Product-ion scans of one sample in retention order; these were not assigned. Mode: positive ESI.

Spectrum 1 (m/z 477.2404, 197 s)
{"ms2": {"297.149": 100, "279.137": 79, "237.094": 27, "211.073": 19, "280.140": 19, "223.077": 15, "236.080": 13, "199.074": 13, "195.078": 12, "219.085": 11, "234.081": 11, "153.069": 10, "369.147": 10, "252.103": 9, "424.212": 9, "159.091": 9, "167.085": 9, "242.140": 8, "109.107": 8, "177.068": 8, "184.062": 8, "191.081": 8}}

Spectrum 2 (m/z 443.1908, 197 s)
{"ms2": {"233.078": 100, "234.079": 27, "221.891": 10, "221.141": 7, "209.955": 6, "441.247": 6, "199.123": 6, "307.168": 6, "167.070": 5, "179.998": 5, "347.193": 5, "155.069": 5, "155.106": 5, "175.100": 5, "323.088": 5, "338.934": 5, "339.128": 5, "427.281": 5, "263.147": 5, "407.244": 5, "177.111": 4}}

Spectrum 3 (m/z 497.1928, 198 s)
{"ms2": {"151.039": 100, "313.090": 30, "295.078": 28, "297.148": 27, "185.081": 24, "298.152": 19, "153.054": 12, "170.054": 11, "279.136": 11, "233.078": 9, "253.070": 8, "169.048": 7, "217.099": 7, "193.065": 6, "142.061": 6, "191.037": 6, "220.090": 6, "232.083": 6, "183.119": 5, "238.081": 5, "120.084": 5, "210.073": 5}}

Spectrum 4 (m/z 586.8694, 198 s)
{"ms2": {"578.319": 100, "584.359": 88, "567.337": 85, "584.858": 85, "576.349": 80, "575.844": 62, "111.043": 51, "567.826": 49, "578.823": 43, "585.366": 40, "576.854": 36, "552.320": 34, "579.826": 33, "438.245": 31, "182.087": 30, "249.078": 30, "353.206": 30, "453.665": 30, "507.175": 30, "183.113": 29, "275.132": 29, "276.093": 29}}

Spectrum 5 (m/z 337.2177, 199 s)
{"ms2": {"335.177": 100, "277.227": 71, "181.098": 66, "156.088": 61, "235.086": 61, "199.103": 55, "220.067": 55, "227.095": 55, "111.077": 53, "125.096": 53, "219.107": 53, "280.035": 53, "281.044": 53, "119.086": 50, "207.141": 50, "304.016": 50, "335.145": 47}}

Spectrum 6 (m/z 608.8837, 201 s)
{"ms2": {"606.376": 100, "600.329": 94, "597.852": 58, "600.840": 54, "606.871": 51, "349.186": 37, "481.263": 32, "393.207": 30, "598.856": 29, "437.240": 27, "365.139": 27, "598.356": 27, "607.372": 26, "569.312": 25, "261.131": 24, "461.683": 20, "265.142": 20, "337.113": 19, "558.298": 19, "306.160": 18, "381.882": 18, "507.273": 18}}

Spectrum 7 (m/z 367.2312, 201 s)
{"ms2": {"365.136": 100, "251.125": 13, "365.197": 12, "291.159": 10, "246.052": 8, "310.178": 8, "105.069": 7, "327.369": 7, "167.111": 6, "191.108": 6, "221.119": 6, "285.279": 6, "306.089": 6, "165.125": 6, "253.133": 6, "280.158": 6, "292.154": 6, "171.035": 5, "277.145": 5, "142.997": 5, "283.144": 5, "303.199": 5}}

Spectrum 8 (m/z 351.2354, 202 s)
{"ms2": {"349.201": 100, "349.161": 82, "333.203": 57, "251.201": 50, "331.132": 48, "279.197": 44, "343.410": 44, "111.079": 41, "149.019": 41, "181.187": 41, "261.042": 41, "146.042": 39, "135.997": 37, "145.080": 37, "161.063": 37, "293.137": 37, "305.061": 37, "315.182": 37, "334.018": 37, "210.068": 35, "221.051": 35, "223.062": 35}}

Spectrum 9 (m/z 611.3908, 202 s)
{"ms2": {"608.847": 100, "609.354": 91, "609.850": 84, "251.154": 48, "177.111": 46, "601.347": 42, "397.259": 40, "602.846": 40, "155.070": 37, "207.113": 37, "239.150": 37, "330.120": 37, "471.505": 37, "113.072": 36, "196.130": 36, "221.145": 36, "273.191": 36, "303.119": 36, "540.239": 36, "600.330": 36, "105.069": 34, "112.051": 34}}

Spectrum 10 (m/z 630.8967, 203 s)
{"ms2": {"628.887": 100, "622.846": 97, "628.382": 67, "622.347": 65, "629.388": 51, "619.869": 51, "623.352": 29, "365.138": 25, "481.259": 24, "525.290": 24, "611.348": 23, "620.374": 22, "620.874": 22, "305.156": 20, "349.179": 20, "133.085": 17, "175.097": 16, "623.854": 14, "366.142": 13, "612.368": 12, "622.407": 12, "611.859": 12}}

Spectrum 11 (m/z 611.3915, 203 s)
{"ms2": {"133.086": 100, "113.061": 49, "239.158": 47, "609.229": 41, "235.159": 39, "608.849": 39, "263.149": 37, "571.040": 37, "193.093": 35, "294.176": 35, "582.058": 35, "609.350": 35, "306.095": 33, "87.045": 32, "111.043": 32, "333.052": 32, "348.068": 32, "482.136": 32, "189.086": 31, "223.042": 31, "365.138": 31, "94.044": 29}}

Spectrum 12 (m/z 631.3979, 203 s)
{"ms2": {"628.883": 100, "628.383": 88, "629.383": 56, "619.867": 40, "622.847": 40, "620.373": 40, "622.351": 34, "349.184": 33, "629.888": 31, "133.085": 28, "437.231": 24, "394.213": 22, "611.353": 22, "629.213": 22, "447.302": 21, "525.300": 21, "507.271": 20, "629.634": 20, "217.111": 19, "623.349": 19, "340.715": 19, "264.144": 18}}

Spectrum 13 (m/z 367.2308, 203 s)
{"ms2": {"365.137": 100, "365.190": 27, "251.127": 24, "265.144": 14, "129.088": 11, "123.048": 8, "194.088": 8, "252.133": 8, "212.037": 8, "333.357": 8, "185.119": 7, "247.162": 7, "245.105": 7, "111.042": 7, "219.154": 7, "229.125": 7, "323.110": 7, "245.153": 6, "314.223": 6, "328.060": 6, "188.013": 6, "243.108": 6}}

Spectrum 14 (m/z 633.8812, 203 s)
{"ms2": {"631.363": 100, "630.859": 57, "631.865": 40, "632.367": 24, "622.357": 16, "181.050": 13, "291.118": 13, "623.363": 13, "386.133": 12, "486.288": 11, "602.373": 11, "630.178": 11, "136.079": 10, "211.118": 10, "333.203": 10, "350.197": 10, "622.851": 10, "624.725": 10, "630.316": 10, "234.053": 9, "297.202": 9, "307.890": 9}}

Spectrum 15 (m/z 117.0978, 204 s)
{"ms2": {"89.061": 100, "103.053": 81, "115.053": 70}}

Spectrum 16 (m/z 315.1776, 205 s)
{"ms2": {"279.137": 100, "149.059": 57, "211.076": 42, "225.089": 29, "105.034": 26, "241.087": 21, "107.050": 17, "297.148": 13, "223.073": 13, "280.143": 13, "159.086": 13, "129.070": 11, "281.142": 11, "212.081": 9, "132.059": 9, "237.091": 9, "261.125": 9, "199.081": 8, "116.062": 7, "215.050": 7, "115.055": 7, "123.043": 7}}

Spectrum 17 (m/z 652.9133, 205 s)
{"ms2": {"644.359": 100, "650.901": 90, "650.399": 84, "641.881": 70, "393.209": 68, "133.087": 59, "642.385": 48, "337.108": 45, "644.868": 43, "633.380": 38, "338.109": 37, "633.866": 34, "217.099": 34, "337.138": 32, "184.072": 27, "642.896": 26, "645.874": 26, "651.198": 26, "651.409": 26, "305.158": 25, "609.313": 25, "645.358": 25}}

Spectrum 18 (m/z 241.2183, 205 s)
{"ms2": {"203.068": 100, "239.087": 97, "191.058": 47, "205.118": 45, "209.066": 44, "111.083": 42, "223.171": 42, "123.117": 40, "125.063": 40, "222.152": 40, "128.060": 37, "140.143": 37, "163.070": 37, "207.139": 37, "223.107": 36, "95.083": 34, "124.122": 32, "183.105": 32, "239.234": 32, "97.028": 31, "195.064": 31, "196.143": 31}}

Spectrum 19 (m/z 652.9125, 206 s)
{"ms2": {"650.897": 100, "337.102": 87, "650.398": 87, "133.086": 77, "642.394": 52, "437.238": 48, "641.878": 43, "393.207": 40, "642.875": 40, "499.174": 38, "481.265": 34, "645.353": 34, "558.326": 32, "282.075": 31, "525.283": 31, "175.093": 30, "279.171": 30, "419.221": 30, "139.082": 28, "145.101": 28, "112.051": 27, "175.055": 27}}

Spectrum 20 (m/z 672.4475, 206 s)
{"ms2": {"349.182": 100, "133.086": 90, "663.892": 76, "393.206": 73, "664.399": 70, "666.372": 69, "655.399": 57, "666.874": 57, "437.234": 45, "664.893": 42, "343.098": 39, "667.379": 38, "438.243": 37, "542.269": 37, "177.110": 35, "305.161": 35, "181.049": 34, "147.098": 33, "274.131": 32, "665.398": 32, "590.138": 29, "267.122": 28}}

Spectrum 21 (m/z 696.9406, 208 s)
{"ms2": {"694.925": 100, "694.422": 95, "133.087": 41, "437.231": 21, "685.913": 19, "688.384": 18, "695.427": 18, "99.046": 13, "283.175": 12, "438.241": 12, "686.409": 12, "177.109": 11, "287.145": 11, "689.390": 10, "525.282": 10, "686.919": 10, "376.196": 10, "688.888": 10, "323.152": 9, "369.184": 9, "677.396": 9, "351.217": 9}}

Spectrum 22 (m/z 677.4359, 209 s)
{"ms2": {"365.138": 100, "181.047": 50, "337.105": 47, "675.381": 32, "177.111": 32, "327.199": 29, "182.052": 28, "201.121": 27, "675.233": 25, "137.101": 25, "507.282": 24, "674.364": 22, "287.147": 21, "343.099": 21, "366.144": 21, "645.259": 21, "427.248": 20, "429.058": 20, "655.898": 20, "111.045": 19, "133.087": 19, "558.951": 19}}

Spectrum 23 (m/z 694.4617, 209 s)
{"ms2": {"133.086": 100, "685.907": 62, "393.211": 53, "686.413": 47, "137.060": 39, "155.074": 38, "177.109": 37, "305.161": 37, "437.240": 32, "331.174": 30, "482.271": 30, "111.049": 29, "688.396": 29, "367.202": 28, "337.106": 27, "525.291": 26, "287.153": 26, "419.234": 23, "440.211": 22, "454.262": 22, "570.341": 22, "177.057": 21}}

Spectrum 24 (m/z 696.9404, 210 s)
{"ms2": {"694.424": 100, "694.921": 51, "133.084": 28, "151.038": 28, "481.279": 28, "695.432": 22, "685.914": 21, "177.110": 21, "569.312": 21, "686.426": 19, "367.215": 17, "695.231": 17, "393.169": 17, "111.046": 15, "371.115": 14, "662.284": 14, "186.131": 13, "263.153": 13, "349.182": 13, "355.099": 13, "414.182": 13, "460.146": 13}}

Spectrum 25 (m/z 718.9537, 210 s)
{"ms2": {"716.435": 100, "716.936": 56, "717.440": 36, "133.087": 23, "707.920": 18, "437.236": 12, "711.404": 12, "261.130": 11, "569.321": 11, "481.269": 10, "708.925": 9, "710.406": 9, "181.048": 9, "331.177": 9, "525.289": 8, "708.439": 8, "429.211": 7, "494.796": 6, "177.112": 6, "343.103": 6, "717.217": 6, "135.086": 6}}

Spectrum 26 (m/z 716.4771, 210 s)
{"ms2": {"708.427": 100, "437.238": 89, "707.919": 89, "133.085": 69, "151.077": 63, "185.121": 60, "305.152": 60, "181.049": 58, "375.197": 58, "463.257": 56, "393.212": 55, "569.324": 53, "261.131": 50, "349.184": 50, "435.216": 42, "677.374": 42, "145.101": 40, "391.756": 40, "573.332": 40, "206.790": 39, "353.183": 39, "389.182": 39}}

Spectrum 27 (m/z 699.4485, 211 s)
{"ms2": {"697.245": 100, "697.415": 41, "133.083": 39, "337.100": 29, "697.901": 27, "696.902": 25, "199.058": 24, "677.878": 24, "111.043": 23, "102.068": 20, "234.142": 18, "89.054": 16, "185.096": 16, "500.784": 16, "696.027": 16, "631.132": 15, "663.313": 15, "147.079": 15, "177.113": 15, "303.064": 15, "586.292": 15, "655.882": 15}}

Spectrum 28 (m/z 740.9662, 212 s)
{"ms2": {"738.444": 100, "738.950": 85, "739.453": 40, "729.937": 24, "133.085": 22, "739.229": 21, "393.212": 18, "613.338": 16, "730.936": 16, "738.367": 16, "217.110": 15, "305.155": 15, "125.058": 15, "570.314": 14, "261.130": 14, "415.246": 14, "501.284": 14, "569.313": 14, "438.241": 12, "732.419": 12, "117.058": 11, "206.127": 11}}

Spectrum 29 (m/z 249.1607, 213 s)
{"ms2": {"247.092": 100, "114.063": 96, "156.103": 85, "210.045": 81, "171.046": 77, "247.237": 77, "119.054": 73, "202.085": 73, "216.034": 73, "247.126": 54}}

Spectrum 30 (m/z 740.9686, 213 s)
{"ms2": {"738.953": 100, "738.449": 83, "739.452": 49, "730.936": 33, "739.216": 32, "437.225": 31, "133.086": 30, "251.146": 27, "729.942": 27, "732.921": 23, "525.295": 22, "113.059": 20, "327.195": 20, "569.316": 17, "731.920": 17, "737.357": 16, "739.048": 16, "91.050": 15, "263.157": 15, "501.594": 15, "341.026": 14, "737.200": 14}}

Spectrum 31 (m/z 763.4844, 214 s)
{"ms2": {"760.464": 100, "760.959": 56, "181.048": 53, "401.162": 30, "761.467": 29, "754.927": 29, "343.107": 27, "199.060": 24, "133.084": 23, "525.284": 22, "752.448": 22, "453.284": 21, "305.159": 21, "481.264": 21, "325.096": 19, "437.239": 19, "746.948": 19, "362.215": 17, "209.086": 16, "385.238": 16, "415.257": 16, "608.365": 16}}

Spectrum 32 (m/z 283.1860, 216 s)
{"ms2": {"107.049": 100, "189.131": 22, "108.051": 14, "211.073": 11, "247.234": 10, "149.091": 8, "165.089": 8, "265.137": 8, "119.086": 7, "224.102": 7, "91.056": 7, "111.081": 7, "133.069": 7, "147.082": 7, "191.182": 7, "260.175": 7, "187.152": 7, "147.113": 6, "181.058": 6, "182.079": 6, "190.123": 6, "229.209": 6}}

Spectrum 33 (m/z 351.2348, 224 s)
{"ms2": {"349.199": 100, "349.163": 66, "201.145": 27, "133.083": 25, "273.158": 25, "183.072": 24, "219.089": 24, "289.181": 23, "307.186": 23, "110.109": 22, "169.114": 21, "196.096": 21, "201.086": 21, "139.052": 20, "149.136": 20, "192.074": 20, "91.054": 19, "129.067": 19, "195.125": 19, "349.375": 19, "97.064": 18, "145.032": 18}}

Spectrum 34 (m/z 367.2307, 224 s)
{"ms2": {"365.136": 100, "195.098": 41, "365.199": 14, "265.144": 8, "91.060": 8, "247.087": 7, "117.030": 6, "191.141": 6, "239.124": 6, "227.128": 6, "233.095": 6, "332.069": 6, "195.131": 6, "348.220": 6, "183.100": 5, "196.098": 5, "109.068": 5, "110.970": 5, "141.165": 5, "214.112": 5, "275.070": 5, "349.194": 5}}

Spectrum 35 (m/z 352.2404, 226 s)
{"ms2": {"103.074": 100, "350.204": 71, "251.163": 41, "153.095": 40, "282.011": 40, "139.113": 38, "215.129": 38, "252.135": 38, "275.053": 38, "226.164": 36, "283.161": 36, "152.017": 34, "232.071": 34, "314.177": 34, "99.042": 33, "105.030": 33, "168.151": 33, "175.110": 33, "249.148": 33, "269.046": 33, "350.282": 33, "211.136": 26}}

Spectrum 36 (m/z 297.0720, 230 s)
{"ms2": {"257.247": 100, "209.117": 33, "258.253": 24, "176.032": 20, "275.259": 20, "160.975": 19, "187.167": 19, "255.010": 16, "295.198": 15, "245.154": 13, "159.977": 13, "253.155": 12, "190.129": 12, "201.989": 12, "257.288": 10, "280.195": 10, "295.091": 10, "105.032": 10, "261.186": 10, "123.117": 9, "135.115": 9, "256.071": 9}}

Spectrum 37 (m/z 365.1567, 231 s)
{"ms2": {"363.216": 100, "135.120": 81, "207.147": 75, "170.119": 72, "320.111": 72, "129.052": 69, "151.040": 69, "251.129": 66, "363.137": 66, "287.106": 62, "308.114": 62, "349.200": 62, "164.080": 59, "219.028": 59, "277.217": 59, "363.180": 56, "163.118": 53}}

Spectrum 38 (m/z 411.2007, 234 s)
{"ms2": {"217.082": 100, "218.085": 24, "409.232": 16, "149.097": 11, "311.122": 10, "365.119": 10, "211.104": 10, "179.119": 10, "351.213": 10, "211.132": 9, "221.151": 9, "391.232": 9, "397.165": 9, "141.087": 8, "301.187": 8, "153.087": 8, "167.109": 8, "277.178": 8, "382.034": 8, "111.045": 8, "127.126": 8, "217.204": 8}}

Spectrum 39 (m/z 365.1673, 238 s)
{"ms2": {"363.170": 100, "149.029": 84, "232.177": 75, "105.016": 72, "133.108": 72, "159.041": 72, "196.054": 72, "267.148": 72, "204.142": 66, "273.115": 66, "313.120": 66, "197.010": 63, "221.077": 63, "243.100": 63, "310.978": 63, "121.045": 59, "249.184": 59, "285.175": 59, "167.067": 56, "363.213": 41}}

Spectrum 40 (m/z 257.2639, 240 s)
{"ms2": {"163.075": 100, "105.035": 26, "164.079": 16, "165.084": 11, "201.156": 7, "135.108": 7, "125.098": 6, "240.059": 6, "128.008": 6, "163.149": 6, "227.116": 6, "117.002": 6, "100.995": 5, "123.048": 5, "136.069": 5, "152.925": 5, "211.167": 5}}

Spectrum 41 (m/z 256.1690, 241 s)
{"ms2": {"163.076": 100, "105.033": 15, "164.078": 12}}

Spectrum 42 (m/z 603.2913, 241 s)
{"ms2": {"365.136": 100, "366.139": 40, "261.110": 29, "293.171": 9, "401.053": 9, "315.119": 8, "601.278": 8, "153.071": 8, "289.188": 8, "294.166": 8, "421.220": 8, "105.032": 7, "250.222": 7, "261.029": 7, "349.185": 7, "368.191": 7, "433.173": 7, "245.116": 7, "273.158": 7, "295.154": 7, "450.217": 7, "518.177": 7}}

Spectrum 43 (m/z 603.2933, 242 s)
{"ms2": {"365.136": 100, "261.113": 17, "366.139": 16, "231.155": 9, "593.839": 7, "131.086": 7, "177.115": 7, "302.216": 7, "395.740": 7, "209.083": 6, "227.058": 6, "429.252": 6, "244.139": 6, "420.278": 6, "554.809": 6, "585.300": 6, "341.174": 6, "390.073": 6, "393.224": 6, "394.151": 6, "444.150": 6, "478.550": 6}}

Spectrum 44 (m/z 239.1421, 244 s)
{"ms2": {"163.076": 100, "105.033": 19, "164.077": 16, "117.091": 8}}

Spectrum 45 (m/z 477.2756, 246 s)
{"ms2": {"163.075": 100, "239.127": 46, "105.034": 32, "117.091": 21, "164.078": 15, "106.039": 13, "165.091": 10, "123.045": 9, "261.112": 8, "118.097": 7, "131.083": 7, "123.072": 6, "147.045": 6, "358.174": 6, "227.127": 6, "238.205": 6, "269.153": 6, "357.117": 6, "211.022": 5, "240.090": 5, "435.083": 5, "382.298": 5}}

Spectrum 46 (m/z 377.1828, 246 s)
{"ms2": {"258.102": 100, "277.071": 12, "215.020": 12, "357.230": 10, "259.098": 9, "377.188": 9, "212.095": 8, "260.096": 8, "105.032": 8, "146.111": 7, "191.106": 7, "197.009": 7, "257.106": 7, "375.232": 7, "117.014": 6, "171.035": 6, "173.043": 6, "295.095": 6, "309.172": 6, "295.186": 6, "375.136": 6, "375.182": 6}}

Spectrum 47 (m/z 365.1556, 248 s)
{"ms2": {"135.083": 100, "156.078": 93, "271.162": 89, "283.154": 89, "193.106": 81, "228.046": 81, "235.134": 78, "293.137": 78, "324.136": 78, "233.075": 74, "259.089": 74, "280.105": 74, "141.092": 70, "234.102": 70, "317.190": 70, "245.040": 67, "363.173": 67, "363.139": 63, "243.100": 56}}

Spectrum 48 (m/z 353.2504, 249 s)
{"ms2": {"351.213": 100, "239.062": 35, "289.107": 35, "336.176": 33, "235.177": 32, "257.150": 32, "331.224": 31, "169.119": 29, "167.103": 28, "201.145": 28, "299.963": 28, "334.158": 28, "189.085": 27, "293.130": 27, "190.164": 25, "204.142": 25, "333.280": 25, "334.207": 25, "275.172": 20}}

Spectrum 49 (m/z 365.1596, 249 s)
{"ms2": {"243.100": 100, "195.101": 78, "209.086": 72, "145.025": 67, "189.113": 67, "319.155": 67, "285.283": 64, "205.103": 61, "248.204": 61, "313.223": 61, "263.137": 58, "314.078": 58, "291.193": 56, "167.114": 53, "328.211": 53}}

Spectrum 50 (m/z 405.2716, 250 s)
{"ms2": {"387.238": 100, "388.240": 49, "369.229": 34, "245.139": 31, "217.143": 30, "227.128": 28, "125.095": 16, "171.101": 12, "189.112": 11, "370.226": 10, "246.139": 6, "389.244": 6, "390.249": 6, "143.107": 5, "97.103": 5, "199.139": 5, "293.213": 5, "107.090": 4, "247.146": 4, "137.059": 4, "209.155": 4, "365.864": 4}}

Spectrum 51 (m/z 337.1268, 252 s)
{"ms2": {"335.222": 100, "335.180": 41, "106.068": 38, "277.072": 38, "226.113": 34, "159.076": 32, "177.123": 31, "151.043": 27, "223.969": 27, "272.242": 27, "320.207": 20}}

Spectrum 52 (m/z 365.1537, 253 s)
{"ms2": {"106.049": 100, "249.104": 100, "363.214": 100, "157.999": 96, "167.076": 96, "257.150": 96, "287.153": 92, "147.115": 88, "193.095": 88, "168.071": 79, "203.070": 79, "269.989": 79, "317.087": 79, "318.129": 79, "347.197": 79, "363.181": 67, "341.092": 58}}

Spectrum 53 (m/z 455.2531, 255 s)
{"ms2": {"267.117": 100, "259.096": 81, "452.301": 79, "245.139": 74, "177.108": 62, "429.120": 62, "91.052": 57, "137.094": 57, "233.115": 57, "105.036": 52, "239.074": 52, "399.224": 52, "161.098": 50, "285.283": 50, "149.058": 48, "258.939": 48, "277.108": 48, "330.058": 48, "364.026": 48, "400.190": 48, "406.302": 48, "222.078": 45}}

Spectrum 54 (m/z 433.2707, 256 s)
{"ms2": {"245.137": 100, "227.127": 66, "415.230": 59, "397.223": 35, "246.142": 22, "228.130": 17, "189.112": 12, "97.101": 10, "398.224": 10, "171.103": 9, "416.234": 7, "98.106": 6, "147.086": 5, "125.091": 5, "261.125": 5, "312.101": 5, "165.051": 5, "266.804": 5, "397.269": 5, "413.210": 5, "179.108": 4, "396.139": 4}}

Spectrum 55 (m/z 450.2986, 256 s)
{"ms2": {"245.139": 100, "415.232": 87, "227.129": 50, "397.220": 39, "246.140": 24, "416.239": 23, "125.095": 20, "171.103": 18, "126.097": 14, "398.228": 11, "228.133": 9, "135.081": 9, "343.093": 9, "417.234": 9, "97.102": 9, "102.066": 9, "124.082": 9, "107.085": 8, "253.121": 8, "93.067": 8, "189.112": 8, "409.100": 8}}

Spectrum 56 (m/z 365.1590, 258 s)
{"ms2": {"148.096": 100, "193.118": 100, "260.233": 96, "349.338": 93, "247.109": 89, "91.052": 85, "123.041": 85, "260.101": 85, "139.047": 81, "165.129": 81, "147.063": 78, "213.081": 78, "237.151": 78, "239.167": 78, "323.076": 78, "211.133": 74, "214.124": 74, "329.134": 74, "109.035": 70, "133.099": 70, "243.094": 70, "256.150": 70}}

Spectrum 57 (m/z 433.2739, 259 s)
{"ms2": {"415.233": 100, "227.128": 87, "245.138": 86, "397.221": 61, "416.236": 28, "228.131": 16, "171.103": 11, "246.145": 8, "125.096": 8, "117.067": 7, "399.230": 6, "273.171": 5, "398.224": 5, "105.080": 4, "107.090": 4, "109.095": 4, "195.148": 4, "93.070": 4, "153.092": 4, "167.075": 4, "183.135": 4, "185.129": 4}}

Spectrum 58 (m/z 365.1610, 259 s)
{"ms2": {"236.096": 100, "363.219": 86, "244.102": 69, "327.160": 57, "213.092": 55, "255.035": 55, "110.067": 52, "215.135": 52, "227.125": 50, "251.078": 50, "273.184": 50, "101.062": 48, "166.069": 48, "167.069": 48, "250.071": 48, "301.187": 48, "349.256": 48, "105.028": 45, "107.051": 45, "184.116": 45, "237.102": 45, "297.181": 45}}

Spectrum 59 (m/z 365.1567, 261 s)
{"ms2": {"155.108": 100, "201.080": 97, "355.177": 97, "139.052": 90, "197.119": 86, "313.156": 86, "229.221": 79, "133.103": 76, "167.067": 76, "177.118": 76, "261.990": 76, "150.067": 72, "135.977": 69, "179.113": 69, "231.091": 69, "293.212": 69, "325.076": 69, "345.242": 62, "363.202": 62, "327.178": 52, "345.187": 52}}

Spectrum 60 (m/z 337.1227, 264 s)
{"ms2": {"335.177": 100, "97.975": 94, "141.115": 75, "304.151": 75, "335.221": 69, "199.036": 62, "206.124": 62, "228.106": 62, "319.276": 62, "165.049": 59, "259.957": 59, "319.109": 59, "318.251": 50}}

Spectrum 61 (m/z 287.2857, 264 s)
{"ms2": {"226.216": 100, "270.242": 19, "227.219": 17, "271.246": 11, "285.276": 7, "269.842": 6, "280.145": 5, "210.116": 5, "190.126": 5, "127.995": 5, "151.004": 5, "255.130": 5, "105.103": 4, "142.085": 4, "153.028": 4, "173.143": 4, "202.184": 4, "231.054": 4, "282.031": 4, "156.108": 4, "215.196": 4, "111.115": 4}}

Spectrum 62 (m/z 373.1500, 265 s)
{"ms2": {"299.065": 100, "155.106": 93, "371.247": 93, "313.071": 90, "358.104": 83, "254.051": 76, "265.241": 69, "153.017": 67, "229.133": 62, "268.073": 60, "287.097": 60, "323.052": 60, "165.054": 57, "184.102": 57, "235.098": 57, "291.074": 57, "151.148": 55, "168.107": 55, "316.037": 55, "195.178": 52, "156.106": 50, "165.123": 50}}

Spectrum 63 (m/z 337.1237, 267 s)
{"ms2": {"335.180": 100, "335.229": 44, "266.969": 40, "177.078": 39, "199.962": 37, "141.094": 31, "304.311": 30, "150.984": 29, "279.267": 29, "311.073": 27, "335.121": 20}}

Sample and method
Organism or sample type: Homo sapiens
Mass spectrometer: maXis
Preparation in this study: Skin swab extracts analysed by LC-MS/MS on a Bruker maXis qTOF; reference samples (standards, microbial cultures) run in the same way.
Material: skin swab
Title: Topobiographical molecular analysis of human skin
